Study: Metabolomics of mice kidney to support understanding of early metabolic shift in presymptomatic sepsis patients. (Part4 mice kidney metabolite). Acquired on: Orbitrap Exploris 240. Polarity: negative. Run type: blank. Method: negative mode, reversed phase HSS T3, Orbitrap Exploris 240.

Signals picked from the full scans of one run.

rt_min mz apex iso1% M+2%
11.14 527.807 3.6e4 - -
11.14 147.939 3.2e4 - -
11.14 790.695 3.2e4 - -
11.14 597.790 2.7e4 - -
11.15 212.921 5.4e4 - -
11.15 232.840 3.4e4 - -
11.15 466.795 3.3e4 - -
11.15 189.940 3.2e4 - -
11.15 617.768 2.7e4 - -
11.16 426.829 4.6e4 - -
11.16 541.824 3.2e4 - -
11.16 384.874 2.5e4 - -
11.17 353.849 5.6e4 - -
11.17 365.884 3.9e4 - -
11.17 754.738 3.4e4 - -
11.17 188.888 2.8e4 - -
11.17 154.974 2.7e4 - -
11.17 327.906 2.7e4 - -
11.18 219.845 5.4e4 - -
11.18 123.911 3.0e4 - -
11.19 164.836 4.8e4 - -
11.19 141.936 3.8e4 - -
11.19 583.811 3.6e4 - -
11.19 206.855 3.4e4 - -
11.19 321.872 3.3e4 - -
11.19 644.850 3.2e4 - -
11.19 319.890 2.9e4 - -
11.19 181.907 2.8e4 - -
11.19 126.905 2.6e4 - -
11.19 407.879 2.5e4 - -
11.19 500.784 2.5e4 - -
11.20 308.864 3.1e4 - -
11.20 186.934 2.6e4 - -
11.22 175.910 3.8e4 - -
11.22 522.776 3.2e4 - -
11.22 176.949 3.0e4 - -
11.22 497.813 2.7e4 - -
11.22 669.749 2.6e4 - -
11.24 489.826 3.9e4 - -
11.24 519.778 3.9e4 - -
11.24 446.832 3.0e4 - -
11.24 756.739 3.0e4 - -
11.24 239.870 2.8e4 - -
11.25 170.833 3.4e4 - -
11.25 199.887 3.3e4 - -
11.25 343.893 3.1e4 - -
11.25 526.774 2.7e4 - -
11.26 598.854 5.2e4 - -
11.26 288.936 4.8e4 - -
11.26 204.974 3.0e4 - -
11.26 221.842 2.9e4 - -
11.26 667.703 2.6e4 - -
11.27 197.808 4.3e4 - -
11.27 292.883 4.0e4 - -
11.27 102.942 3.7e4 - -
11.27 195.855 3.3e4 - -
11.27 227.796 3.2e4 - -
11.27 130.940 3.1e4 - -
11.27 660.710 2.7e4 - -
11.27 525.771 2.6e4 - -
11.28 114.949 3.8e4 - -
11.28 455.786 2.7e4 - -
11.28 433.871 2.4e4 - -
11.29 223.902 9.8e4 - -
11.29 523.774 6.8e4 - -
11.29 197.902 4.6e4 - -
11.29 305.860 4.3e4 - -
11.29 302.874 4.3e4 - -
11.29 778.710 3.5e4 - -
11.29 597.790 3.4e4 - -
11.29 474.780 3.4e4 - -
11.29 413.194 3.3e4 - -
11.29 308.864 3.1e4 - -
11.29 538.826 2.9e4 - -
11.30 754.739 4.2e4 - -
11.30 204.018 3.9e4 - -
11.30 172.909 3.4e4 - -
11.30 538.801 3.3e4 - -
11.30 466.796 3.3e4 - -
11.31 250.884 3.4e4 - -
11.31 203.074 3.4e4 - -
11.33 175.961 5.0e4 - -
11.33 594.838 4.6e4 - -
11.33 324.835 3.4e4 - -
11.33 233.890 3.1e4 - -
11.33 494.816 2.4e4 - -
11.33 187.889 2.4e4 - -
11.34 450.843 2.6e4 - -
11.34 154.974 2.4e4 - -
11.35 619.766 3.7e4 - -
11.35 672.779 3.6e4 - -
11.35 793.689 3.2e4 - -
11.35 176.949 2.9e4 - -
11.36 206.855 3.8e4 - -
11.36 216.870 3.4e4 - -
11.36 294.880 3.0e4 - -
11.36 147.942 2.6e4 - -
11.36 644.851 2.5e4 - -
11.36 210.916 2.5e4 - -
11.36 657.717 2.5e4 - -
11.37 157.863 4.3e4 - -
11.37 327.906 3.4e4 - -
11.37 260.902 2.7e4 - -
11.37 100.953 2.7e4 - -
11.38 624.707 3.5e4 - -
11.39 339.807 3.7e4 - -
11.39 218.868 3.2e4 - -
11.39 679.704 2.6e4 - -
11.39 388.889 2.5e4 - -
11.40 223.901 1.2e5 - -
11.40 349.903 3.8e4 - -
11.40 149.004 3.6e4 - -
11.40 518.831 3.3e4 - -
11.40 102.957 3.1e4 - -
11.40 202.929 2.6e4 - -
11.41 325.907 4.5e4 - -
11.41 463.890 3.0e4 - -
11.41 526.810 3.0e4 - -
11.41 251.852 2.7e4 - -
11.41 251.915 2.6e4 - -
11.42 222.841 5.0e4 - -
11.42 130.940 4.3e4 - -
11.42 215.934 3.7e4 - -
11.42 350.858 3.6e4 - -
11.42 413.194 3.5e4 - -
11.42 128.871 2.7e4 - -
11.44 219.951 1.2e5 - -
11.44 175.962 5.2e4 - -
11.44 425.170 4.4e4 - -
11.44 135.895 3.5e4 - -
11.44 290.890 3.4e4 - -
11.44 232.840 3.1e4 - -
11.44 355.158 2.6e4 - -
11.44 335.881 2.6e4 - -
11.45 349.867 5.1e4 - -
11.45 328.890 4.5e4 - -
11.46 541.824 3.7e4 - -
11.46 669.749 2.9e4 - -
11.46 344.864 2.4e4 - -
11.47 527.808 5.3e4 - -
11.47 738.767 4.0e4 - -
11.47 147.935 3.5e4 - -
11.47 195.855 2.9e4 - -
11.47 660.710 2.7e4 - -
11.48 160.893 2.8e4 - -
11.48 218.952 2.6e4 - -
11.49 151.884 4.6e4 - -
11.49 579.812 3.5e4 - -
11.49 327.831 3.3e4 - -
11.49 583.810 3.0e4 - -
11.49 297.925 2.9e4 - -
11.50 239.870 4.0e4 - -
11.50 289.895 3.7e4 - -
11.50 203.844 3.0e4 - -
11.51 754.739 3.7e4 - -
11.51 204.018 3.5e4 - -
11.51 199.887 2.6e4 - -
11.51 517.778 2.6e4 - -
11.51 342.825 2.5e4 - -
11.51 193.839 2.5e4 - -
11.52 209.918 3.3e4 - -
11.52 367.877 3.0e4 - -
11.52 248.922 2.6e4 - -
11.52 348.839 2.4e4 - -
11.52 525.771 2.4e4 - -
11.53 489.826 4.3e4 - -
11.53 450.842 2.9e4 - -
11.53 756.740 2.9e4 - -
11.55 210.867 3.8e4 - -
11.55 538.801 3.4e4 - -
11.55 544.818 3.3e4 - -
11.55 206.855 3.1e4 - -
11.55 195.811 2.7e4 - -
11.55 193.997 2.6e4 - -
11.55 218.817 2.5e4 - -
11.56 468.816 3.7e4 - -
11.56 418.846 3.4e4 - -
11.56 672.780 3.3e4 - -
11.56 201.859 3.1e4 - -
11.57 520.910 3.2e4 - -
11.57 266.919 3.0e4 - -
11.57 644.850 2.9e4 - -
11.58 561.865 3.7e4 - -
11.58 321.872 3.2e4 - -
11.59 199.900 5.1e4 - -
11.59 316.801 4.4e4 - -
11.59 271.228 3.9e4 - -
11.59 550.799 3.7e4 - -
11.59 522.776 3.3e4 - -
11.60 778.711 3.4e4 - -
11.61 115.903 4.2e4 - -
11.61 262.858 3.9e4 - -
11.61 251.938 3.8e4 - -
11.61 297.864 3.7e4 - -
11.61 75.009 3.1e4 - -
11.61 494.816 3.0e4 - -
11.61 355.849 2.9e4 - -
11.61 189.940 2.7e4 - -
11.62 624.755 4.2e4 - -
11.62 451.808 3.8e4 - -
11.62 384.874 3.7e4 - -
11.62 518.832 3.5e4 - -
11.62 455.786 3.5e4 - -
11.62 417.849 3.3e4 - -
11.62 168.836 2.6e4 - -
11.63 500.784 3.7e4 - -
11.63 793.691 3.4e4 - -
11.63 218.952 3.2e4 - -
11.63 221.843 3.1e4 - -
11.63 418.846 3.0e4 - -
11.63 526.811 2.6e4 - -
11.63 211.925 2.6e4 - -
11.64 790.695 2.6e4 - -
11.65 556.719 3.5e4 - -
11.65 474.780 3.4e4 - -
11.65 187.098 3.4e4 - -
11.65 250.884 3.3e4 - -
11.65 414.851 3.1e4 - -
11.65 172.894 3.0e4 - -
11.65 202.929 2.7e4 - -
11.65 319.890 2.7e4 - -
11.67 597.790 3.7e4 - -
11.67 178.961 3.2e4 - -
11.67 306.908 3.2e4 - -
11.67 525.771 2.4e4 - -
11.68 339.233 4.9e4 - -
11.68 478.777 4.9e4 - -
11.68 357.922 4.0e4 - -
11.68 147.939 3.2e4 - -
11.68 324.908 3.2e4 - -
11.68 306.859 3.0e4 - -
11.69 223.951 3.8e4 - -
11.70 223.901 1.1e5 - -
11.70 124.891 3.9e4 - -
11.70 229.862 3.6e4 - -
11.70 468.817 3.4e4 - -
11.70 181.907 3.0e4 - -
11.70 206.979 2.7e4 - -
11.71 294.880 4.5e4 - -
11.71 176.949 3.8e4 - -
11.71 186.934 3.4e4 - -
11.71 561.865 3.3e4 - -
11.71 105.017 2.8e4 - -
11.72 135.895 3.7e4 - -
11.72 744.785 3.1e4 - -
11.72 327.831 3.1e4 - -
11.73 541.824 4.4e4 - -
11.73 624.707 4.1e4 - -
11.73 278.890 3.6e4 - -
11.74 450.843 3.3e4 - -
11.74 166.994 3.1e4 - -
11.74 147.935 2.6e4 - -
11.75 670.029 5.2e4 - -
11.75 186.853 4.2e4 - -
11.75 398.887 4.0e4 - -
11.75 374.132 3.9e4 - -
11.75 617.768 3.4e4 - -
11.75 414.851 3.3e4 - -
11.75 544.819 3.1e4 - -
11.75 147.942 2.9e4 - -
11.76 680.058 9.7e4 42 -
11.76 462.878 8.2e4 - -
11.76 672.027 4.0e4 - -
11.77 312.172 4.3e4 - -
11.77 667.704 3.0e4 - -
11.77 199.887 3.0e4 - -
11.77 206.855 2.7e4 - -
11.79 216.870 3.6e4 - -
11.79 130.984 3.5e4 - -
11.79 644.850 3.3e4 - -
11.79 678.796 3.0e4 - -
11.79 195.811 2.9e4 - -
11.79 228.897 2.5e4 - -
11.80 132.923 3.9e4 - -
11.80 141.936 2.6e4 - -
11.81 157.863 4.1e4 - -
11.81 266.896 3.7e4 - -
11.81 159.887 3.7e4 - -
11.81 218.860 3.5e4 - -
11.81 102.942 3.2e4 - -
11.81 611.718 3.1e4 - -
11.81 482.811 3.1e4 - -
11.82 209.919 3.2e4 - -
11.82 477.778 3.1e4 - -
11.82 444.879 2.5e4 - -
11.83 155.897 3.1e4 - -
11.83 162.934 3.0e4 - -
11.83 588.821 2.9e4 - -
11.83 149.004 2.9e4 - -
11.83 641.777 2.9e4 - -
11.84 556.720 4.0e4 - -
11.84 754.740 3.8e4 - -
11.84 204.974 3.4e4 - -
11.85 582.881 4.4e4 - -
11.85 233.890 3.7e4 - -
11.85 102.957 3.5e4 - -
11.85 290.890 3.5e4 - -
11.85 227.796 3.1e4 - -
11.85 464.803 2.5e4 - -
11.86 464.164 3.4e4 - -
11.86 325.907 3.2e4 - -
11.87 672.780 4.7e4 - -
11.87 176.949 4.0e4 - -
11.87 215.934 4.0e4 - -
11.87 318.798 2.7e4 - -
11.88 251.938 4.1e4 - -
11.88 147.939 3.6e4 - -
11.88 342.825 3.4e4 - -
11.88 160.893 3.1e4 - -
11.88 468.816 2.9e4 - -
11.88 214.880 2.8e4 - -
11.88 591.761 2.4e4 - -
11.90 141.936 3.3e4 - -
11.90 147.935 3.2e4 - -
11.90 386.859 2.7e4 - -
11.90 187.936 2.5e4 - -
11.91 191.932 4.3e4 - -
11.91 324.835 3.7e4 - -
11.91 191.946 3.5e4 - -
11.91 262.858 3.0e4 - -
11.91 232.840 3.0e4 - -
11.91 343.893 2.7e4 - -
11.92 339.807 3.9e4 - -
11.92 594.837 3.7e4 - -
11.92 413.195 3.6e4 - -
11.93 219.951 9.7e4 - -
11.93 199.851 5.3e4 - -
11.93 550.799 3.8e4 - -
11.93 115.903 3.4e4 - -
11.93 186.934 3.1e4 - -
11.93 597.789 3.0e4 - -
11.94 223.899 8.6e4 - -
11.94 426.829 3.8e4 - -
11.94 130.984 3.4e4 - -
11.95 128.871 3.3e4 - -
11.96 525.771 2.8e4 - -
11.96 526.810 2.7e4 - -
11.96 188.888 2.7e4 - -
11.97 489.826 3.8e4 - -
11.97 350.858 3.5e4 - -
11.97 154.974 3.0e4 - -
11.97 102.957 3.0e4 - -
11.97 187.889 2.9e4 - -
11.97 191.843 2.6e4 - -
11.98 690.749 3.0e4 - -
11.98 202.929 2.9e4 - -
11.98 199.887 2.7e4 - -
11.99 278.890 4.7e4 - -
11.99 754.740 3.5e4 - -
11.99 450.842 3.1e4 - -
11.99 357.922 2.6e4 - -
11.99 318.891 2.6e4 - -
12.00 146.884 4.1e4 - -
12.00 193.839 3.9e4 - -
12.00 318.798 3.3e4 - -
12.00 756.739 2.8e4 - -
12.00 778.711 2.7e4 - -
12.00 126.905 2.5e4 - -
12.02 181.908 2.7e4 - -
12.02 644.850 2.7e4 - -
12.03 579.812 3.5e4 - -
12.03 251.914 3.4e4 - -
12.03 178.904 3.0e4 - -
12.04 519.778 4.3e4 - -
12.04 210.916 3.4e4 - -
12.04 136.906 3.0e4 - -
12.04 404.954 2.4e4 - -
12.05 356.130 6.9e4 - -
12.05 349.903 4.0e4 - -
12.05 132.923 3.6e4 - -
12.05 195.855 2.6e4 - -
12.06 250.884 3.6e4 - -
12.06 374.132 3.3e4 - -
12.06 202.929 2.8e4 - -
12.06 148.939 2.5e4 - -
12.07 672.780 4.7e4 - -
12.07 266.896 3.0e4 - -
12.07 407.879 2.9e4 - -
12.07 497.813 2.9e4 - -
12.07 100.953 2.6e4 - -
12.08 464.880 4.2e4 - -
12.08 538.802 3.5e4 - -
12.08 173.876 2.9e4 - -
12.08 123.911 2.5e4 - -
12.09 186.934 3.4e4 - -
12.09 147.939 2.5e4 - -
12.10 201.859 6.7e4 - -
12.10 199.851 6.4e4 - -
12.10 478.777 4.5e4 - -
12.10 222.841 3.9e4 - -
12.10 231.871 3.7e4 - -
12.10 197.808 3.5e4 - -
12.10 102.942 3.4e4 - -
12.10 115.957 3.4e4 - -
12.10 229.862 3.1e4 - -
12.10 418.846 3.0e4 - -
12.10 251.852 2.9e4 - -
12.10 211.925 2.7e4 - -
12.10 220.945 2.4e4 - -
12.11 219.951 1.1e5 - -
